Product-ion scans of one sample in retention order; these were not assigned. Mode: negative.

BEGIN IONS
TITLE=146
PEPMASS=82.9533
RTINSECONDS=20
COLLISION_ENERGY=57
66.958 12
82.953 100
END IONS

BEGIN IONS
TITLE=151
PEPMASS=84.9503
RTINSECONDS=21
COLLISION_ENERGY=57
52.931 1
68.955 13
70.984 1
75.001 1
78.004 1
84.950 100
END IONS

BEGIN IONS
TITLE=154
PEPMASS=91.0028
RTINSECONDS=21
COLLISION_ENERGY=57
59.637 100
END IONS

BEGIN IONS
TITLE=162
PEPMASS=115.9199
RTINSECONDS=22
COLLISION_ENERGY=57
67.014 5
99.925 77
115.920 100
END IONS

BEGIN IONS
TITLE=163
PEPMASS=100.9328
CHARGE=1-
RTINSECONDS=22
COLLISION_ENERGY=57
87.899 39
100.933 100
END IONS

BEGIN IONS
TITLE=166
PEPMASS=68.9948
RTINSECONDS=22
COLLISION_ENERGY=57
50.436 5
54.421 5
68.995 100
END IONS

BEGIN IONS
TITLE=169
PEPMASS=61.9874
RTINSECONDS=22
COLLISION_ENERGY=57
55.043 2
61.987 100
END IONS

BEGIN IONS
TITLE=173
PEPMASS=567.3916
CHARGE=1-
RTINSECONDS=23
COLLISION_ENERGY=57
64.707 60
65.229 63
85.207 63
100.093 72
302.553 100
551.586 83
END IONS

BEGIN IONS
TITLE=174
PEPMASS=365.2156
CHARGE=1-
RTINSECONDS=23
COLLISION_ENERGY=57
56.915 6
148.052 70
180.042 100
365.216 14
END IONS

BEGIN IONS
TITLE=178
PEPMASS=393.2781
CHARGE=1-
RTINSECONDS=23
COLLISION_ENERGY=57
78.317 77
142.848 100
157.824 98
380.481 80
END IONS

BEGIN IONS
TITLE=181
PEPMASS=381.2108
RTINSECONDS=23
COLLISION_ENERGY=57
50.475 25
60.063 28
63.961 100
101.542 26
233.158 71
END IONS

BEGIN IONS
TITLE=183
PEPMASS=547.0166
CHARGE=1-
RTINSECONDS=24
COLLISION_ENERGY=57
66.966 80
92.928 81
146.812 94
184.861 89
199.147 92
211.997 90
270.312 85
329.674 100
478.183 90
487.477 95
END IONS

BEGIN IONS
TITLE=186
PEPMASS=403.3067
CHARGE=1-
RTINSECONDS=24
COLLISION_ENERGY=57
69.265 48
134.798 47
135.783 48
187.672 44
206.740 67
216.756 47
273.937 43
302.561 100
311.410 42
END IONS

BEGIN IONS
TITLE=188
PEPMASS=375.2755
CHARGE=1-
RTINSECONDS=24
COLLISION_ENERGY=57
80.958 95
128.954 100
169.215 89
270.729 98
315.690 85
END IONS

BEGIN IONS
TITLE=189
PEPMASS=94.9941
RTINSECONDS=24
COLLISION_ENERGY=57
57.249 18
58.658 19
94.994 100
END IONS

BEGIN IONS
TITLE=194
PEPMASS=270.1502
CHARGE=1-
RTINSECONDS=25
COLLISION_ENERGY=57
51.998 14
76.048 14
77.085 14
85.056 13
156.081 51
270.151 100
END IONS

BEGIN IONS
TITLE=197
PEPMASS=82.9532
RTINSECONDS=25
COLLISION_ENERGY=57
66.958 11
82.953 100
END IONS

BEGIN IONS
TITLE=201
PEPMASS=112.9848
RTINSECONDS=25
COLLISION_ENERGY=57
68.995 100
112.985 4
END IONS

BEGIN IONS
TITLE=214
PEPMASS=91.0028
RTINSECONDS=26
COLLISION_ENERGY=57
53.953 98
63.134 100
63.537 94
76.234 99
79.254 95
END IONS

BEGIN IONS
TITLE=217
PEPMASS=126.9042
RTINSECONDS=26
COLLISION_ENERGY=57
63.962 5
79.956 100
80.964 54
126.904 49
END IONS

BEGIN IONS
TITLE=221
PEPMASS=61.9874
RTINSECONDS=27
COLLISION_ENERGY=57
61.987 100
END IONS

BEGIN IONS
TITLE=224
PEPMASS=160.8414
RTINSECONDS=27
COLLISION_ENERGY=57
79.956 6
81.953 2
89.943 2
112.842 2
116.928 7
160.842 100
END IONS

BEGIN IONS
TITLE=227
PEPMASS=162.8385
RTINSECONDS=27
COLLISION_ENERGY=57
60.010 2
158.830 2
162.839 100
END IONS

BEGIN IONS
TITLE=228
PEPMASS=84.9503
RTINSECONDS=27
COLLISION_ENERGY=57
68.955 13
84.950 100
END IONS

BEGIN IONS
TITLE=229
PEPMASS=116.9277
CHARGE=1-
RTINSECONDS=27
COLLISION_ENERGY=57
73.028 5
99.925 79
116.928 100
END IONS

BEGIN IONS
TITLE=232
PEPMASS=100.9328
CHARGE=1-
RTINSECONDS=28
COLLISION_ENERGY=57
55.704 35
100.933 100
END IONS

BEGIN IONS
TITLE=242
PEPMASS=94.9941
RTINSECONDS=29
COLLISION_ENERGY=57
52.907 14
94.994 100
END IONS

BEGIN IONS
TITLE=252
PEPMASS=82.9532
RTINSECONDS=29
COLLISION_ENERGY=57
66.958 12
82.953 100
END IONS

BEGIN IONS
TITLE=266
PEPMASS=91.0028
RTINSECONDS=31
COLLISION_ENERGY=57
53.052 84
57.166 86
64.462 83
68.699 93
72.395 100
END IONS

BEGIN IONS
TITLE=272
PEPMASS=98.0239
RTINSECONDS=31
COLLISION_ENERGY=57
68.232 18
69.582 16
90.429 20
98.024 100
END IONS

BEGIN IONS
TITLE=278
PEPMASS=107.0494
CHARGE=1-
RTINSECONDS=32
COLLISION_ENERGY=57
56.930 1
107.049 100
END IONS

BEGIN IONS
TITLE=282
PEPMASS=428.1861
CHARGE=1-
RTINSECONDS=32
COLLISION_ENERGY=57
130.087 21
200.039 23
227.139 18
367.066 9
428.185 100
END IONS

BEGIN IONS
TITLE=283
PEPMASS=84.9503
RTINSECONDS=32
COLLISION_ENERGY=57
52.960 1
68.955 13
84.950 100
END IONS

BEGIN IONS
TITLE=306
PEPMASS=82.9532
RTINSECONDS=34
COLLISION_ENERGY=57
66.958 12
82.953 100
END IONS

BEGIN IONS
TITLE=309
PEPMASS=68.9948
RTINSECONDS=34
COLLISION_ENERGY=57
68.995 100
END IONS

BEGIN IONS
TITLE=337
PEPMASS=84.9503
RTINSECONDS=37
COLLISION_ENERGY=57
52.709 1
59.451 1
68.955 11
69.710 1
84.950 100
END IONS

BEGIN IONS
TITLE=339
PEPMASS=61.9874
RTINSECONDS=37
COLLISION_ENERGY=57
61.987 100
END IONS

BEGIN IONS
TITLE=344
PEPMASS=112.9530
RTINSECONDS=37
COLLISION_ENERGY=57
68.995 100
97.929 9
112.953 10
END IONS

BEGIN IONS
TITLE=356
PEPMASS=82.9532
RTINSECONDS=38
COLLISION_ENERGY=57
62.957 1
66.958 11
82.953 100
END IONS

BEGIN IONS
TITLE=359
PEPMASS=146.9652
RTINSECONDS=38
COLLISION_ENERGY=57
61.987 100
68.995 4
87.924 15
102.948 21
105.935 4
112.851 3
123.945 6
END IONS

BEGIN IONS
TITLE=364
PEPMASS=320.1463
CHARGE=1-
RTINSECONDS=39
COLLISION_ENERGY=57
58.450 6
61.987 100
67.282 5
127.405 8
150.101 6
257.150 8
END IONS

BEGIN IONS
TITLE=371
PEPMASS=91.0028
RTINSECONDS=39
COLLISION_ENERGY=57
51.387 79
54.070 100
59.848 82
END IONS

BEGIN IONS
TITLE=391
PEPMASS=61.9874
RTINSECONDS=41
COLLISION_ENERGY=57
61.987 100
END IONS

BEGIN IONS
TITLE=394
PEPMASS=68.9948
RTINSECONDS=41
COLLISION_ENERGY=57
59.981 6
68.995 100
END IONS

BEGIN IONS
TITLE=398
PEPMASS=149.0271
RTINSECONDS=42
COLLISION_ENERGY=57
57.682 82
66.807 91
80.215 100
138.169 86
END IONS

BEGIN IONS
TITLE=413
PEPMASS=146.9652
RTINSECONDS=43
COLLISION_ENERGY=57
61.987 100
68.995 4
87.924 6
102.948 8
123.945 4
END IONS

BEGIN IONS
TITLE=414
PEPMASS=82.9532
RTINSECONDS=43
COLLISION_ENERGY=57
66.958 13
75.912 1
82.953 100
END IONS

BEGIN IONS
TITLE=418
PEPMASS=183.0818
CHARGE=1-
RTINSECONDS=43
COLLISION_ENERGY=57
68.995 6
109.041 4
112.985 7
116.995 6
129.934 4
139.050 14
139.092 91
183.082 100
END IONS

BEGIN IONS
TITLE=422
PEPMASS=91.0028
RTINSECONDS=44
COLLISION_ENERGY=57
57.805 90
61.017 100
73.432 82
74.027 96
84.036 74
END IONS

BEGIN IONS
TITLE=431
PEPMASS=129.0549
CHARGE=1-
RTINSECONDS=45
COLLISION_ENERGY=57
108.651 33
129.055 100
END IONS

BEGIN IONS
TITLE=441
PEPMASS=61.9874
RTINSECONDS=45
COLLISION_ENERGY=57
61.987 100
END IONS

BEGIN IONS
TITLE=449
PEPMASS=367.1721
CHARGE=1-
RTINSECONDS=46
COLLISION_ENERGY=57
85.909 49
116.997 44
121.064 42
183.082 100
246.995 45
308.039 44
END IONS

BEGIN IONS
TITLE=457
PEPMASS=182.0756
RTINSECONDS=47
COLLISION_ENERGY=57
108.045 13
138.055 33
138.085 76
182.075 100
END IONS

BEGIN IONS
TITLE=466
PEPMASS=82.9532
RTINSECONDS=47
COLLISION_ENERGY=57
50.963 1
66.958 12
82.953 100
END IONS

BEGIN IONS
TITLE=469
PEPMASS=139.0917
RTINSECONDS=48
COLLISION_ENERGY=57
66.437 16
108.186 13
116.954 15
127.376 15
139.092 100
END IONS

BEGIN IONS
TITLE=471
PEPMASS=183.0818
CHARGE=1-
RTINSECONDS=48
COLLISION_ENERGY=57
139.092 95
183.082 100
END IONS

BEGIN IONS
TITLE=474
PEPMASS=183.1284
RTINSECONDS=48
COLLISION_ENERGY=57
139.092 100
END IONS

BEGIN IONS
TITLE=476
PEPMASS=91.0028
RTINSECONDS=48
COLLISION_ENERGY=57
53.802 100
56.819 68
62.735 78
END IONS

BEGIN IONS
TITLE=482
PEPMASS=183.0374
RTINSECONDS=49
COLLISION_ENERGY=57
139.092 100
END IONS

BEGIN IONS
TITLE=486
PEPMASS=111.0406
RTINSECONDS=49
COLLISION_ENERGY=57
60.346 92
63.795 85
75.019 100
88.797 86
95.691 99
102.998 94
END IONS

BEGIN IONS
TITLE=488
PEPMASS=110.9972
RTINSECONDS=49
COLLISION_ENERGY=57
67.029 44
68.013 58
95.934 36
110.994 100
END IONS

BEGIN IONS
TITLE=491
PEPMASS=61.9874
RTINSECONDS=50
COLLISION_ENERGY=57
61.987 100
END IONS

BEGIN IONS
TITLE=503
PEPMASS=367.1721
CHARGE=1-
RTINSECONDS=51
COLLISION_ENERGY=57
52.262 50
71.309 52
125.376 50
127.492 52
154.741 55
183.081 100
241.290 57
302.565 63
END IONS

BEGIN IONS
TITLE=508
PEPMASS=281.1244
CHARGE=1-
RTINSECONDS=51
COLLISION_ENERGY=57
78.076 81
84.011 86
133.841 100
210.056 97
END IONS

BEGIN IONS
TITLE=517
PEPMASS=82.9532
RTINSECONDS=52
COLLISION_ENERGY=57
57.066 1
66.958 12
77.924 1
82.953 100
END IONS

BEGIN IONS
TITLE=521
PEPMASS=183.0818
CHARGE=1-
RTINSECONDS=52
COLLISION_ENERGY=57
139.038 3
139.092 79
183.082 100
END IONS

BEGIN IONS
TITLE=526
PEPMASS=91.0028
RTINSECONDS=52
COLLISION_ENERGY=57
53.967 96
56.824 100
59.606 93
END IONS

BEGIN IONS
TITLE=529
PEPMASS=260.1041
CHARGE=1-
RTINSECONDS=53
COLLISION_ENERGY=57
110.012 17
111.019 54
113.035 91
130.156 18
260.105 100
END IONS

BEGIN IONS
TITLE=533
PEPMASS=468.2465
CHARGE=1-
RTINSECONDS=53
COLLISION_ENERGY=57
71.676 86
74.641 79
96.591 93
101.920 82
124.984 98
225.320 100
END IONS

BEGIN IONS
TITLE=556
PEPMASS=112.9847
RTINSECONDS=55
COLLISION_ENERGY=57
68.995 100
112.985 4
END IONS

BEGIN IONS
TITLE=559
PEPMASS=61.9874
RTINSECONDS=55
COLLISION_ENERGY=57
61.987 100
END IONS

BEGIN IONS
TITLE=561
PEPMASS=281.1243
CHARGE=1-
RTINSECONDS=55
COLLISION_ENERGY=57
59.443 29
61.987 100
97.065 32
240.385 34
END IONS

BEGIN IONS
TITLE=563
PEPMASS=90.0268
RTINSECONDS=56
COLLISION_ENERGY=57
53.327 4
59.474 4
64.528 3
90.027 100
END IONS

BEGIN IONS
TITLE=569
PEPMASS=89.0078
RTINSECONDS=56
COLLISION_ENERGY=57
51.904 22
56.023 23
71.013 100
87.008 67
END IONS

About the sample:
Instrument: Thermo Q Exactive HF hybrid Orbitrap
Sample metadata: dose: 20 µM; medium: Brain Heart Infusion; treatment: Olanzapine; material: bacterial growth medium; run type: medium control; chromatography: HILIC; ACQUITY UPLC BEH Amide (150 x 2.1mm,1.7um)
Study: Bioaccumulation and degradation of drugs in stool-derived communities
